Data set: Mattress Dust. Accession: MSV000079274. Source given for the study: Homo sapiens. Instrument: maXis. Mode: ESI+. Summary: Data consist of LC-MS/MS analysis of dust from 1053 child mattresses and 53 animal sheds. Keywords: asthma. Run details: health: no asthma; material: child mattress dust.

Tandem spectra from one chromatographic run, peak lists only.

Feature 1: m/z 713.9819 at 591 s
M/Z Height
422.2318 21.7
421.2395 16.8
379.2228 19.2
377.2165 29.8
375.1924 25.6
333.1861 26.4
331.1726 17.1
312.3024 34.7
311.2931 100.0
289.1641 17.6
221.1350 22.6
210.1167 26.2
188.1019 37.7
178.1114 18.5
177.1122 70.0
166.0896 83.2
144.0769 76.1
133.0853 71.4

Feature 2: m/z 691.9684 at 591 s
M/Z Height
690.4255 69.7
690.0905 63.0
613.3488 22.0
551.2915 23.4
499.3537 49.2
422.2443 31.5
421.2461 41.3
377.2167 77.1
333.1892 69.7
311.2951 94.2
300.2195 23.4
221.1382 56.3
210.1089 43.9
188.1035 33.3
179.1204 24.0
177.1130 95.8
166.0913 100.0
155.0977 21.1
144.0755 67.5
133.0865 94.2
122.0645 26.6
102.0677 24.6

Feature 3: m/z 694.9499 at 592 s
M/Z Height
694.9489 100.0
692.4923 10.0
691.4921 14.2
377.2160 5.3
333.1926 3.2
311.2912 9.8
300.2270 3.5
254.1389 3.6
232.1281 6.6
221.1395 5.5
188.1013 5.6
178.1125 3.3
177.1103 4.7
144.0774 5.3
133.0869 8.0

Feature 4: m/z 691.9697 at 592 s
M/Z Height
690.4220 62.3
690.0835 100.0
499.3480 17.3
421.2387 32.6
377.2171 58.7
375.2013 24.4
333.1844 24.9
312.2936 19.3
311.2935 96.7
265.1663 22.1
232.1259 32.9
221.1349 32.2
210.1158 22.6
188.1031 36.5
178.1112 25.9
177.1134 57.1
166.0900 37.4
144.0760 37.5
133.0850 63.1
124.0840 22.2
102.0698 47.5

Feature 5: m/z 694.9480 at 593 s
M/Z Height
694.9496 100.0
692.4943 24.8
691.4979 34.3
421.2419 10.2
333.1844 11.0
311.2901 8.2
289.1621 15.0
177.1115 13.4
166.0897 7.0
144.0768 7.9
134.0846 8.0
133.0881 15.2

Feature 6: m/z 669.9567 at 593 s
M/Z Height
639.3588 19.3
457.3111 15.2
443.2957 15.8
429.2838 14.3
421.2383 24.6
419.2228 16.7
378.2245 13.7
377.2119 24.7
375.2001 17.7
334.1832 22.1
333.1881 38.2
331.1725 23.9
312.2984 31.8
311.2938 86.3
300.2260 15.9
289.1629 27.6
232.1225 17.9
221.1361 51.4
210.1136 24.3
188.1019 42.4
178.1190 15.0
177.1117 84.5
175.0967 22.9
166.0887 37.1
144.0756 76.6
134.0923 13.7
133.0855 100.0
124.0823 18.5

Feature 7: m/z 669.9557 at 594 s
M/Z Height
613.3330 13.2
427.2886 14.7
421.2351 15.3
377.2122 39.6
357.3361 14.5
333.1844 24.7
331.1681 17.0
312.2972 23.1
311.2943 100.0
309.2823 12.5
309.1903 12.2
289.1604 19.4
283.2569 14.5
254.1352 27.1
232.1292 19.0
225.2613 16.7
221.1372 28.1
210.1178 22.2
188.1021 21.5
178.1148 26.7
177.1107 55.3
175.0928 14.5
166.0907 35.8
146.0936 20.3
144.0766 55.4
133.0856 63.2
122.0637 14.4
102.0658 13.2

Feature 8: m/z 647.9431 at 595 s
M/Z Height
646.3960 41.8
646.0601 37.7
613.3359 18.8
443.2981 17.4
427.2928 17.6
419.2270 16.7
378.2194 15.8
377.2121 23.5
333.1852 40.2
312.2974 23.7
311.2933 61.1
289.1585 29.1
265.1603 15.6
232.1295 16.7
221.1376 36.2
210.1174 28.2
188.1018 26.3
183.2098 14.3
178.1139 14.6
177.1120 100.0
166.0887 35.0
144.0754 30.1
134.0861 18.7
133.0864 89.7
102.0670 24.6

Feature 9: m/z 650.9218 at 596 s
M/Z Height
650.9227 100.0
648.4706 17.5
647.9146 3.6
647.4688 16.2
479.2540 2.7
377.2134 4.8
334.1927 2.3
333.1844 4.1
311.2933 7.9
283.2618 4.0
221.1367 4.2
210.1133 2.6
188.0986 2.2
177.1127 7.4
167.0935 2.3
144.0754 5.8
133.0856 7.1

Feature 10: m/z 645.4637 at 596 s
M/Z Height
642.4176 10.1
569.3039 10.0
465.2639 10.0
421.2415 21.2
415.2637 23.2
377.2130 25.4
333.1900 23.5
312.2958 25.6
311.2939 100.0
210.1167 11.2
188.1028 12.2
178.1160 16.8
177.1111 66.0
166.0889 16.5
144.0767 49.2
133.0852 82.2
117.0898 9.7
102.0682 10.7

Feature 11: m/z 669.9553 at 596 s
M/Z Height
629.4064 5.3
628.4030 7.3
333.1906 5.1
327.2910 5.1
312.3077 4.8
311.2920 7.6
284.2657 24.2
283.2627 100.0
177.1126 13.0
144.0779 3.9
133.0853 10.6

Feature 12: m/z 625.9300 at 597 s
M/Z Height
613.3408 17.3
569.3034 16.6
485.3463 16.7
421.2381 40.3
377.2130 24.0
333.1876 46.1
312.2960 26.0
311.2924 82.6
284.2644 24.0
283.2621 87.5
265.1615 36.3
232.1266 14.5
225.2605 13.9
221.1382 48.1
210.1157 16.2
188.1010 26.8
178.1143 18.8
177.1120 67.8
166.0910 50.4
144.0752 58.6
133.0861 100.0
131.0678 13.9
102.0679 14.6

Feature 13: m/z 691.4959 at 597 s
M/Z Height
691.4949 100.0
133.0843 1.8

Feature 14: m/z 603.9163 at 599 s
M/Z Height
602.4105 14.4
601.3932 20.7
507.2869 15.8
457.3077 11.2
421.2366 25.5
419.2233 27.1
377.2120 38.0
333.1854 41.1
311.2995 18.6
289.1605 18.8
221.1379 12.4
210.1199 13.7
199.0921 14.8
188.0995 18.2
177.1108 100.0
166.0908 41.7
155.0956 13.7
144.0769 68.8
133.0856 67.9
122.0595 20.2

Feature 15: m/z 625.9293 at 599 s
M/Z Height
609.4532 2.2
312.2979 2.6
311.2953 8.3
285.2657 2.6
284.2648 25.2
283.2631 100.0
221.1384 2.9
177.1115 6.7
166.0912 3.1
144.0747 2.5
133.0853 8.6

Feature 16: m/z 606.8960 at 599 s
M/Z Height
606.8961 100.0
604.4469 62.4
603.4434 44.4
422.2343 2.4
378.2112 2.9
333.1869 3.4
311.2892 3.7
289.1598 3.5
284.2709 2.9
283.2616 15.9
221.1376 3.0
177.1114 4.9
166.0922 6.0
144.0767 3.1
133.0853 6.1

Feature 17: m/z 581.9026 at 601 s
M/Z Height
377.2125 2.5
333.1846 3.1
289.1648 2.1
285.2646 2.8
284.2659 19.9
283.2627 100.0
221.1384 3.0
188.1006 2.2
177.1108 7.5
166.0887 4.1
144.0766 4.3
133.0862 7.0
117.0914 2.1

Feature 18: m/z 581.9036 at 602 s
M/Z Height
525.2863 2.2
421.2418 2.6
377.2145 2.7
333.1911 2.3
327.2090 2.2
311.2897 4.4
284.2650 16.6
283.2623 100.0
221.1369 3.1
188.1066 2.9
177.1124 7.3
166.0896 3.4
144.0766 4.6
134.0821 2.1
133.0861 8.0

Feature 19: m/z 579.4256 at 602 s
M/Z Height
377.2078 4.8
334.1837 6.3
333.1877 5.4
284.2665 13.2
283.2623 100.0
188.1067 12.3
177.1101 13.6
144.0775 11.9
133.0858 14.5

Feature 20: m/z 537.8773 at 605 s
M/Z Height
525.2802 9.0
463.2515 9.4
421.2385 12.3
377.2133 16.0
375.1907 9.9
333.1861 15.4
284.2672 18.8
283.2621 100.0
188.1016 6.9
177.1122 22.4
166.0871 20.4
144.0763 35.4
134.0900 10.9
133.0848 34.7

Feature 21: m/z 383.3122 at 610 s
M/Z Height
383.3124 100.0
214.2542 3.3

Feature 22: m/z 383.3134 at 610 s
M/Z Height
383.3137 100.0
214.2544 4.7

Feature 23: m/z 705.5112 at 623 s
M/Z Height
705.5114 100.0

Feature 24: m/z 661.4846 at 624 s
M/Z Height
661.4842 100.0
659.3874 1.4

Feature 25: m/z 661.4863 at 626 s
M/Z Height
661.4858 100.0

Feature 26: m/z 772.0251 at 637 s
M/Z Height
499.3632 25.9
421.2426 31.2
377.2131 38.0
333.1870 39.2
232.1256 38.5
221.1370 39.5
210.1180 26.9
177.1112 100.0
166.0893 61.3
155.0964 43.8
144.0759 36.6
133.0853 84.5
124.0780 31.2

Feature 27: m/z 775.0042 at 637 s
M/Z Height
775.0056 100.0
377.2160 3.4
188.0997 3.5
177.1122 6.9
166.0902 15.1
144.0754 4.5
134.0907 3.8
133.0840 9.3

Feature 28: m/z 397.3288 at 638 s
M/Z Height
397.3285 100.0
382.4062 1.5

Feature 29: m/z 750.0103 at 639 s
M/Z Height
701.3908 32.8
595.3243 27.8
421.2401 59.6
419.2180 27.8
377.2140 38.1
333.1892 51.6
221.1354 37.2
210.1144 48.9
188.1029 80.7
177.1108 100.0
166.0890 86.7
144.0754 71.6
134.0910 33.7
133.0862 81.2
102.0688 25.9

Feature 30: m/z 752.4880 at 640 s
M/Z Height
752.4868 100.0
221.1371 6.4
177.1124 5.9
144.0768 9.0
133.0873 5.5

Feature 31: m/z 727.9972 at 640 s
M/Z Height
727.9885 16.7
516.3573 13.1
513.3699 13.6
487.3185 12.7
469.3513 12.0
421.2408 27.6
413.2903 11.2
378.2089 13.7
377.2154 23.7
375.1941 14.9
336.2562 13.5
333.1888 31.7
314.7434 13.0
232.1284 26.1
221.1372 48.3
210.1106 12.8
199.1247 15.0
188.1013 24.1
177.1118 88.5
169.1977 12.8
166.0884 40.5
144.0745 48.1
133.0866 100.0

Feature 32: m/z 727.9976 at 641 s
M/Z Height
727.9927 16.4
702.3929 17.3
657.3585 21.1
525.2825 16.9
485.3512 18.9
441.3165 20.7
421.2394 24.3
377.2131 36.2
333.1821 27.4
232.1264 19.7
221.1353 22.3
210.1149 44.9
188.1011 35.0
177.1107 73.5
175.0954 17.5
166.0881 40.4
155.1864 17.8
146.0927 22.0
144.0762 82.0
133.0854 100.0
131.0732 20.7
122.0613 21.5
117.0896 17.7
102.0672 18.6

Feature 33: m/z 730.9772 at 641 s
M/Z Height
730.9750 100.0
727.4077 3.6
421.2357 4.9
419.2239 3.5
377.2140 4.8
333.1856 3.3
289.1567 5.2
221.1376 3.8
210.1138 5.5
188.1018 3.9
177.1114 5.8
166.0892 9.8
144.0757 11.2
133.0862 5.3

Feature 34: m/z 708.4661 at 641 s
M/Z Height
708.4621 100.0
458.3139 3.3
377.2154 2.4
333.1927 3.1
188.0999 3.2
177.1120 9.2
166.0890 6.8
144.0766 7.2
133.0863 7.6

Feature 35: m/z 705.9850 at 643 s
M/Z Height
701.3804 14.6
657.3639 11.8
529.3738 13.5
483.3532 11.8
471.3273 13.6
463.2511 18.8
441.3195 12.1
421.2458 27.0
413.2935 11.5
377.2148 18.0
358.2720 18.2
341.3448 19.3
333.1863 15.7
287.1395 17.3
265.1614 13.5
254.1443 20.6
232.1260 18.4
221.1382 24.7
210.1150 17.6
199.1330 11.2
188.1022 37.6
177.1129 100.0
175.0999 14.7
166.0895 55.2
155.0980 17.6
144.0770 72.1
133.0860 73.3

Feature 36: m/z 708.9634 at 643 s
M/Z Height
708.9648 100.0
515.3502 2.1
486.3424 1.9
457.3132 2.3
422.2477 2.1
421.2403 3.0
377.2155 3.5
333.1835 2.6
221.1358 2.4
210.1187 4.0
177.1114 6.2
166.0882 6.0
144.0763 7.2
133.0847 9.1

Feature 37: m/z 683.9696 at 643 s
M/Z Height
567.2836 18.9
529.3638 23.4
507.2698 20.5
471.3201 19.8
427.3033 17.3
421.2388 21.0
419.2273 15.9
377.2115 47.4
333.1894 47.0
265.1617 20.1
232.1278 28.8
221.1394 24.6
210.1116 34.3
199.1220 21.7
188.1009 58.3
177.1133 56.3
166.0919 55.3
155.0999 16.0
144.0766 94.3
133.0849 100.0

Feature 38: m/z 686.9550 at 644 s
M/Z Height
686.9506 100.0
481.2461 2.0
421.2417 3.6
377.2085 2.8
358.2806 2.4
333.1916 2.4
210.1133 2.1
188.1033 3.5
178.1129 3.3
177.1118 8.4
166.0863 8.3
144.0771 4.5
133.0850 3.3

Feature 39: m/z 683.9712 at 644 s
M/Z Height
657.3623 14.8
513.3658 10.2
465.2682 10.1
456.3382 11.5
429.2822 10.8
421.2387 35.3
377.2137 28.3
333.1870 20.9
289.1619 10.9
254.1393 15.8
253.2786 10.6
232.1248 12.3
221.1399 28.3
210.1157 16.7
199.1237 13.0
199.0954 11.2
188.1022 60.2
177.1110 100.0
166.0896 35.2
155.0976 11.0
144.0763 60.2
133.0865 72.7
131.0706 13.2
117.0929 18.7
102.0677 15.8

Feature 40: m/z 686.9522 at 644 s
M/Z Height
686.9512 100.0
685.3115 1.8
684.4586 1.7
657.3644 2.4
515.3388 2.4
471.3267 1.7
455.3300 1.9
441.3189 2.0
421.2455 3.3
419.2164 1.9
377.2140 1.9
333.1888 3.0
210.1120 3.0
188.1019 6.0
177.1111 6.9
166.0894 7.3
144.0763 8.9
133.0859 8.7

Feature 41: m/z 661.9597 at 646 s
M/Z Height
659.4720 63.6
657.3652 17.9
595.3177 14.0
471.3331 17.8
463.2448 15.8
455.3336 17.6
427.3020 13.6
421.2381 25.9
385.2658 16.5
378.2163 13.6
377.2150 28.0
349.1813 12.9
341.3354 13.7
336.2501 12.9
333.1904 47.5
289.1649 14.0
221.1394 29.5
210.1168 17.2
188.1028 41.3
178.1136 15.8
177.1114 66.7
166.0888 98.2
144.0766 100.0
134.0876 23.5
133.0865 84.9
117.0913 19.2
102.0670 14.0

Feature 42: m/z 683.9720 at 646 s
M/Z Height
657.3706 29.4
377.2108 38.5
221.1373 37.4
210.1218 39.3
188.1014 50.7
177.1119 75.9
166.0898 67.3
144.0760 34.6
133.0871 100.0
117.0909 32.7

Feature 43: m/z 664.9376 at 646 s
M/Z Height
664.9380 100.0
663.4268 1.4
663.3323 1.3
657.3674 1.6
441.3205 1.8
437.2307 1.6
421.2417 2.4
377.2173 3.9
376.2082 1.6
375.1896 2.0
333.1884 1.9
309.2796 3.1
289.1595 1.7
283.2630 2.9
232.1273 1.4
188.1021 2.7
177.1125 3.8
166.0908 5.1
144.0765 4.8
133.0861 7.3

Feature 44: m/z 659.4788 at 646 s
M/Z Height
659.4714 100.0
657.3734 3.4
569.3023 3.3
529.3605 4.7
421.2407 7.6
377.2142 5.8
333.1915 4.4
309.1889 3.9
232.1308 5.1
221.1365 11.0
210.1132 4.5
199.1208 6.4
188.1037 5.4
178.1182 3.4
177.1113 20.7
166.0915 9.3
155.0981 8.5
144.0768 13.3
134.0921 6.2
133.0859 20.9
124.0821 4.0
102.0688 6.1

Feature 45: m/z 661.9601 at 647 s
M/Z Height
659.4693 100.0
657.3716 2.7
529.3716 2.5
513.3746 3.3
501.3366 3.0
421.2426 6.2
419.2205 3.2
377.2128 6.6
341.3458 2.6
336.2605 2.8
333.1901 3.9
289.1645 4.1
221.1395 4.2
199.1262 2.7
188.1031 4.4
178.1111 2.7
177.1115 19.9
166.0894 5.4
155.1001 3.1
144.0763 14.2
133.0863 24.7
117.0875 2.7
102.0704 2.5

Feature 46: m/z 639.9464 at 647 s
M/Z Height
613.3452 22.8
569.3092 16.1
557.4209 14.5
471.3332 15.8
463.2510 21.3
421.2425 29.9
377.2148 31.2
333.1900 31.0
312.2878 26.3
311.2925 48.9
289.1584 15.3
283.2636 33.2
265.1641 20.3
221.1395 49.9
210.1110 22.0
188.1035 23.6
178.1116 17.2
177.1115 62.3
166.0885 53.3
144.0781 71.9
134.0905 16.8
133.0865 100.0
102.0660 14.0

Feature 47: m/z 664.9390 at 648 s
M/Z Height
664.9373 100.0
661.4758 5.8
421.2447 3.5
375.1892 3.9
309.2799 7.7
283.2599 6.2
188.1071 4.5
177.1118 6.8
166.0883 5.8
144.0759 13.7
133.0842 5.6

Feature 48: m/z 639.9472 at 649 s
M/Z Height
613.3433 17.9
587.4157 18.2
499.3664 23.7
485.3466 15.4
463.2474 16.1
421.2390 29.1
419.2244 17.5
413.2862 16.2
399.2686 20.7
377.2147 46.9
333.1920 25.4
311.2955 21.2
289.1614 18.2
287.1472 26.4
283.2596 22.7
265.1640 21.2
221.1382 37.1
210.1161 19.3
199.1246 17.8
188.1044 30.6
177.1116 76.6
166.0898 68.3
144.0763 76.8
135.1010 15.5
133.0862 100.0
124.0811 19.9
102.0654 17.1

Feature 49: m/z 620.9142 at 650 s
M/Z Height
620.9132 100.0
618.4442 2.0
617.4516 3.8
614.3253 1.9
613.3472 2.2
543.3706 1.7
455.3404 1.8
421.2412 3.1
419.2241 3.4
378.2212 1.6
377.2170 4.6
333.1886 2.8
289.1632 1.9
221.1396 1.6
188.1033 2.5
178.1122 1.6
177.1119 5.2
166.0911 6.9
144.0765 8.3
134.0886 1.6
133.0867 4.9

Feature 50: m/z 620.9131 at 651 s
M/Z Height
620.9129 100.0
618.4633 1.6
617.4422 1.6
613.3431 1.6
525.2880 1.5
499.3448 1.4
421.2407 1.8
378.2199 2.4
377.2167 3.3
334.1953 2.3
333.1910 2.2
289.1622 3.3
287.1386 1.6
254.1425 2.0
232.1303 1.5
221.1364 1.6
188.1033 3.6
177.1121 7.2
166.0899 3.8
144.0769 7.1
133.0868 5.1

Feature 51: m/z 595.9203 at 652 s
M/Z Height
567.2919 10.9
543.3834 10.7
513.3807 9.6
442.3246 12.3
422.2451 11.8
421.2418 21.8
419.2264 12.5
377.2107 33.5
375.1998 16.7
333.1876 25.2
311.2907 11.8
289.1597 15.6
221.1376 18.9
210.1172 14.5
188.1031 16.2
178.1140 10.8
177.1119 51.0
166.0872 67.6
144.0762 56.5
133.0859 100.0
124.0823 13.1
